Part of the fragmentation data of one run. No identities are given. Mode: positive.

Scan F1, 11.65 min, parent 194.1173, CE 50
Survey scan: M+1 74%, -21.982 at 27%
58.065 : 38%; 73.981 : 11%; 107.049 : 18%
135.044 : 100%; 194.117 : 55%

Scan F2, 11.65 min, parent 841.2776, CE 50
886.572 : 92%; 1014.999 : 100%; 1394.496 : 75%

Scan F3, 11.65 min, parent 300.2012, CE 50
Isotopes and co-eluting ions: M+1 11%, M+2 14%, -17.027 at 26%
53.230 : 97%; 84.442 : 88%; 89.060 : 99%
289.592 : 100%

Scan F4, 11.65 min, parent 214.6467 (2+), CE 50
59.034 : 71%; 84.081 : 100%; 191.976 : 74%

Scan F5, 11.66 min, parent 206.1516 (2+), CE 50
58.065 : 25%; 59.073 : 2%; 60.081 : 8%
67.054 : 1%; 70.065 : 14%; 84.081 : 28%
85.084 : 1%; 98.096 : 1%; 126.092 : 1%
128.107 : 3%; 130.086 : 1%; 138.091 : 3%
143.154 : 1%; 144.139 : 1%; 183.149 : 3%
184.157 : 5%; 184.658 : 1%; 195.149 : 1%
206.152 : 100%; 240.170 : 1%; 241.155 : 10%
284.197 : 1%

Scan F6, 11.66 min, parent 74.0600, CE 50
46.065 : 100%; 74.060 : 8%

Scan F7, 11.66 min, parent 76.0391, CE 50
45.595 : 96%; 51.562 : 100%

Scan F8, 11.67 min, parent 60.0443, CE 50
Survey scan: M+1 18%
42.034 : 2%; 43.018 : 34%; 60.044 : 100%

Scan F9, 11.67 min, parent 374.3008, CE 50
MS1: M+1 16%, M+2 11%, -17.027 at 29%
54.006 : 92%; 62.585 : 100%; 65.401 : 78%
71.563 : 83%; 73.831 : 96%; 84.167 : 81%
89.408 : 80%; 126.234 : 91%

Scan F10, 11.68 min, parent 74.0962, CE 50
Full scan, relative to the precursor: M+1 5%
46.065 : 11%; 74.096 : 100%

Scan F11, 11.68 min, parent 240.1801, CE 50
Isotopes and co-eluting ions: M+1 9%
68.000 : 96%; 145.307 : 99%; 146.695 : 100%

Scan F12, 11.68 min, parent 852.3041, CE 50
106.104 : 44%; 110.071 : 100%; 164.185 : 47%
169.851 : 44%; 190.976 : 42%; 263.091 : 39%
464.148 : 48%; 485.030 : 53%; 494.230 : 44%

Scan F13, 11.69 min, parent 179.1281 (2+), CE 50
58.065 : 10%; 59.073 : 8%; 60.081 : 13%
67.054 : 28%; 70.065 : 49%; 84.081 : 100%
85.065 : 18%; 92.078 : 23%; 95.049 : 4%
96.081 : 10%; 97.089 : 6%; 124.076 : 10%
141.102 : 7%; 142.087 : 7%; 147.613 : 23%
152.070 : 33%; 169.097 : 10%; 179.128 : 54%
183.148 : 15%; 228.170 : 45%; 229.154 : 29%
340.222 : 12%

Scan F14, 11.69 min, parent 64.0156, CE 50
49.126 : 88%; 50.048 : 100%

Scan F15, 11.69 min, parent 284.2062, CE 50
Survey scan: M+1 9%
59.320 : 93%; 60.952 : 91%; 98.164 : 94%
107.452 : 84%; 125.987 : 100%

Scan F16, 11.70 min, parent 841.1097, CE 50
406.254 : 87%; 419.816 : 71%; 467.197 : 70%
485.432 : 84%; 535.830 : 81%; 565.149 : 84%
577.473 : 82%; 585.112 : 74%; 595.110 : 70%
615.488 : 80%; 626.106 : 84%; 685.538 : 80%
687.902 : 79%; 694.419 : 93%; 723.260 : 72%
726.934 : 80%; 786.395 : 84%; 794.709 : 80%
801.527 : 85%; 817.114 : 100%

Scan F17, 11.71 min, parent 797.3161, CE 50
84.081 : 66%; 86.096 : 37%; 110.071 : 100%
120.081 : 29%; 129.103 : 28%

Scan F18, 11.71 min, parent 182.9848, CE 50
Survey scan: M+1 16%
57.839 : 72%; 60.438 : 87%; 64.169 : 100%
79.565 : 81%; 155.487 : 81%; 158.053 : 84%
159.052 : 74%

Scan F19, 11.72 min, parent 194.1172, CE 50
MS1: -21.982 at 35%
58.065 : 34%; 107.049 : 17%; 135.044 : 100%
155.196 : 8%; 194.118 : 62%

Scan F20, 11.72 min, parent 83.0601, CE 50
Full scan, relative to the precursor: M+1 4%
42.034 : 100%; 83.060 : 42%

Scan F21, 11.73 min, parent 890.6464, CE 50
437.022 : 83%; 674.348 : 100%

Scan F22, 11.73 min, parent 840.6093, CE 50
110.071 : 100%; 120.081 : 27%; 129.102 : 25%

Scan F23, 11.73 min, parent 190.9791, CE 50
55.754 : 100%; 57.602 : 89%; 155.936 : 100%
166.683 : 98%

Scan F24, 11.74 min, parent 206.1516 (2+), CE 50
58.065 : 26%; 59.073 : 2%; 60.081 : 8%
67.054 : 1%; 70.065 : 13%; 84.081 : 27%
85.065 : 1%; 98.078 : 1%; 98.096 : 1%
128.107 : 2%; 138.091 : 4%; 143.154 : 1%
144.138 : 1%; 161.628 : 1%; 183.149 : 2%
184.157 : 5%; 184.659 : 1%; 195.149 : 1%
206.152 : 100%; 240.170 : 1%; 241.154 : 9%
284.197 : 1%

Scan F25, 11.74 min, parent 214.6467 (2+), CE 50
53.265 : 25%; 60.054 : 31%; 67.054 : 42%
70.065 : 70%; 84.081 : 100%; 90.055 : 28%
152.071 : 38%; 214.647 : 29%; 221.460 : 26%
228.171 : 47%; 271.183 : 31%; 294.217 : 54%
308.237 : 28%; 328.560 : 29%

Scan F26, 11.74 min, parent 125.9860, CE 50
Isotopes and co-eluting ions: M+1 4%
80.050 : 18%; 84.959 : 36%; 108.044 : 100%

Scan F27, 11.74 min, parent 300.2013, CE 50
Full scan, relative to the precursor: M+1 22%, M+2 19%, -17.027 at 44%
61.776 : 85%; 65.519 : 90%; 138.965 : 95%
193.958 : 79%; 228.438 : 100%; 228.531 : 90%
270.843 : 92%

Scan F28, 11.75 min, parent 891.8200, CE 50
110.071 : 100%; 111.045 : 68%; 112.484 : 69%
185.510 : 66%; 291.625 : 60%

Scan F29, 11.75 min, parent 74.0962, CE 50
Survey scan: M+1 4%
46.065 : 11%; 74.096 : 100%

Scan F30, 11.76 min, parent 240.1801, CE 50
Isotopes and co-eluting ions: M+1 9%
55.040 : 62%; 58.065 : 100%; 237.292 : 73%

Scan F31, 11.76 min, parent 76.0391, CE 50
62.230 : 45%; 76.040 : 100%

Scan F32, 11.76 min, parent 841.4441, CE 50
822.680 : 100%

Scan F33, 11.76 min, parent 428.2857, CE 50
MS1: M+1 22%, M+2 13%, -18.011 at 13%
70.065 : 90%; 84.080 : 50%; 215.970 : 36%
272.968 : 50%; 428.287 : 100%

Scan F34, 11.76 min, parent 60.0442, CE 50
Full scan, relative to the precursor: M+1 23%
42.034 : 2%; 43.018 : 39%; 60.044 : 100%

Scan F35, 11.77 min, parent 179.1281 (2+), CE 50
56.049 : 4%; 58.065 : 9%; 59.073 : 10%
60.081 : 10%; 67.054 : 26%; 70.065 : 42%
84.081 : 100%; 85.065 : 16%; 92.078 : 20%
96.081 : 9%; 97.089 : 6%; 124.075 : 10%
141.102 : 5%; 142.086 : 6%; 147.612 : 22%
152.070 : 30%; 169.097 : 9%; 179.128 : 45%
183.149 : 16%; 228.170 : 38%; 229.154 : 27%
340.223 : 14%

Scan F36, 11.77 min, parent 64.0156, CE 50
45.972 : 100%; 54.309 : 86%

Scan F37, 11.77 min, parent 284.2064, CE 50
63.750 : 97%; 94.205 : 100%; 128.674 : 87%
257.666 : 99%

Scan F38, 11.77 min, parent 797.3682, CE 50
635.632 : 100%

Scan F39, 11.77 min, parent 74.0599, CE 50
46.065 : 100%; 74.060 : 8%

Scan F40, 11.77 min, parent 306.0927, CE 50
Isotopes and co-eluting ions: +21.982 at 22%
66.139 : 100%; 94.612 : 74%; 113.428 : 75%
144.454 : 66%; 147.267 : 78%

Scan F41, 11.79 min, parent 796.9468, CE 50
451.011 : 100%

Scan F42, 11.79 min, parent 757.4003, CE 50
86.096 : 55%; 110.071 : 100%; 133.885 : 56%
318.912 : 65%

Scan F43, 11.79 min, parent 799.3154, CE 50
84.081 : 80%; 86.096 : 66%; 110.071 : 95%
305.816 : 88%; 420.244 : 82%; 495.371 : 74%
498.100 : 85%; 560.574 : 100%; 565.442 : 79%

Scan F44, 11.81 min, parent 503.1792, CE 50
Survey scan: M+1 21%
54.161 : 70%; 56.496 : 79%; 59.559 : 68%
66.346 : 81%; 74.691 : 72%; 91.796 : 90%
108.289 : 72%; 228.432 : 100%; 231.385 : 84%
409.949 : 70%

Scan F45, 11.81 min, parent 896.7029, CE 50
110.071 : 100%; 320.661 : 51%; 329.128 : 54%
649.966 : 54%

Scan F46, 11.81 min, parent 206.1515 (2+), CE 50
58.065 : 32%; 59.073 : 2%; 60.081 : 11%
67.054 : 2%; 69.033 : 1%; 70.065 : 19%
84.081 : 36%; 85.065 : 1%; 98.096 : 1%
128.107 : 3%; 130.086 : 2%; 138.091 : 4%
143.154 : 2%; 144.138 : 2%; 161.628 : 1%
183.148 : 3%; 184.157 : 7%; 184.658 : 1%
195.147 : 2%; 206.152 : 100%; 240.171 : 2%
241.155 : 13%

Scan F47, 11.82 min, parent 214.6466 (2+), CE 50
67.054 : 40%; 70.065 : 71%; 81.490 : 16%
84.081 : 100%; 85.065 : 16%; 90.055 : 44%
92.079 : 25%; 96.081 : 21%; 110.097 : 19%
125.357 : 14%; 147.613 : 34%; 152.071 : 56%
153.017 : 15%; 187.202 : 14%; 191.645 : 23%
214.646 : 24%; 228.170 : 61%; 273.934 : 16%
294.218 : 57%; 322.211 : 30%; 357.249 : 20%
411.737 : 17%

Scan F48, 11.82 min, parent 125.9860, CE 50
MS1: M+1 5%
84.960 : 33%; 104.974 : 20%; 108.044 : 100%

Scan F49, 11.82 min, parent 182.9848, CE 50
56.084 : 100%; 65.782 : 84%; 79.682 : 90%
100.119 : 93%; 134.419 : 97%

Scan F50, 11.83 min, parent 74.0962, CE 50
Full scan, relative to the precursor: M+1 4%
46.065 : 11%; 74.096 : 100%

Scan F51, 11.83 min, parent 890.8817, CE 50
767.468 : 100%

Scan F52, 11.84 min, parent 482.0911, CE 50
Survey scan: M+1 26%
60.648 : 74%; 86.820 : 89%; 89.060 : 89%
90.633 : 78%; 122.771 : 75%; 137.045 : 100%
162.487 : 76%; 233.464 : 92%

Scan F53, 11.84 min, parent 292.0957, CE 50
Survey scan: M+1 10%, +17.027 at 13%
67.077 : 42%; 75.054 : 34%; 109.076 : 100%
154.034 : 38%; 168.149 : 64%

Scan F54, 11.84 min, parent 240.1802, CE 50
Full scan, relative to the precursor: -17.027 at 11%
58.065 : 100%; 94.539 : 71%; 135.385 : 69%
227.665 : 73%

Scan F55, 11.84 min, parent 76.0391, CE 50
42.221 : 64%; 48.621 : 55%; 76.039 : 100%

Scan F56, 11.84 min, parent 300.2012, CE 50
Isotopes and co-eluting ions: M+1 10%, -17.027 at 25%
53.931 : 75%; 66.814 : 80%; 68.244 : 85%
76.689 : 74%; 91.688 : 100%; 296.161 : 94%

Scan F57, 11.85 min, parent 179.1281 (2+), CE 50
56.049 : 4%; 58.065 : 10%; 59.073 : 10%
60.081 : 10%; 67.054 : 24%; 70.065 : 41%
84.081 : 100%; 85.065 : 16%; 92.078 : 19%
96.080 : 9%; 97.089 : 7%; 124.076 : 11%
141.102 : 4%; 142.086 : 5%; 147.612 : 27%
152.070 : 30%; 169.098 : 10%; 179.128 : 55%
183.149 : 15%; 228.170 : 42%; 229.154 : 33%
340.223 : 15%

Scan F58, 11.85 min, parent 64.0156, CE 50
41.283 : 74%; 41.848 : 72%; 42.386 : 100%
44.055 : 72%; 44.685 : 86%; 44.984 : 85%
45.034 : 86%; 47.009 : 73%; 49.706 : 73%
50.296 : 72%; 50.432 : 71%; 51.447 : 73%
52.985 : 70%; 53.830 : 82%; 54.437 : 98%
54.726 : 84%; 55.530 : 72%; 55.667 : 77%
55.890 : 97%; 57.347 : 76%; 59.450 : 75%
62.442 : 79%

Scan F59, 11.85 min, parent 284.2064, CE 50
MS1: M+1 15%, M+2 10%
57.574 : 66%; 78.586 : 75%; 81.409 : 87%
82.032 : 75%; 88.817 : 72%; 89.852 : 77%
139.976 : 77%; 228.417 : 100%

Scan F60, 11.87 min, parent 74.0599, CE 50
46.065 : 100%; 74.060 : 7%

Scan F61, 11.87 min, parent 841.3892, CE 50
443.242 : 95%; 477.070 : 100%

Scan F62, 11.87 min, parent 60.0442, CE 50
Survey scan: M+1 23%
42.034 : 2%; 43.018 : 35%; 60.044 : 100%

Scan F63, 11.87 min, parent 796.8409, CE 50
84.081 : 74%; 86.096 : 67%; 110.071 : 100%
150.020 : 32%; 173.161 : 32%; 173.802 : 36%
351.658 : 31%; 555.770 : 34%

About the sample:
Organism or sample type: Homo sapiens (uninfected)
Mass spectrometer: Thermo Orbitrap Exploris 240
Material: red blood cells
Time: 12 h
Health: uninfected
Treatment: vehicle (DMSO)
Run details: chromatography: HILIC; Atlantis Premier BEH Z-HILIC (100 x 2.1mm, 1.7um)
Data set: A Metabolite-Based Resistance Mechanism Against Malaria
